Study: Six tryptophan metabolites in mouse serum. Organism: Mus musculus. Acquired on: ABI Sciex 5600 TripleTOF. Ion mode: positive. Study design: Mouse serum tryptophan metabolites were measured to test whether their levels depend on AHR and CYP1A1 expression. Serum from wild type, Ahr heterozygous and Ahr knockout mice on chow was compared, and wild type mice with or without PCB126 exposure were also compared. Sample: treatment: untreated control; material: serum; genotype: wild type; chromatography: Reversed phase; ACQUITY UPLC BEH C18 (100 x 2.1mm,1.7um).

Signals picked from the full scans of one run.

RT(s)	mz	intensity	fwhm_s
680	535.3451	5.2e2	21
680	113.9627	4.0e2	88
680	84.9591	3.6e2	14
680	329.1592	3.3e2	29
680	82.9963	3.2e2	90
680	55.9338	2.3e2	90
682	433.2768	1.2e3	19
682	428.3225	8.8e2	10
682	141.9581	7.2e2	78
682	371.3584	3.4e2	19
682	366.1395	3.3e2	21
687	860.7270	2.2e3	17
687	878.4592	3.6e2	21
687	878.6398	3.2e2	17
689	915.5925	7.3e2	12
689	935.3742	5.8e2	17
689	623.3970	5.2e2	21
689	309.2266	3.6e2	74
689	828.1436	2.6e2	19
691	401.2504	1.0e3	12
691	357.2233	8.9e2	10
691	240.1610	5.8e2	14
691	878.7527	5.1e2	12
691	128.9508	4.2e2	24
691	396.2939	4.0e2	10
691	878.1650	3.3e2	24
696	237.1485	2.0e3	10
696	277.1413	1.9e3	7
696	61.0394	1.9e2	38
699	440.3217	6.2e2	14
699	211.1690	4.4e2	14
699	89.9390	2.2e2	14
701	445.2766	9.7e2	19
701	489.3044	9.6e2	21
701	268.1879	6.0e2	14
701	383.1829	4.3e2	21
701	896.7107	2.8e2	17
701	387.1991	2.5e2	10
701	547.3454	2.2e2	14
701	227.0888	2.2e2	38
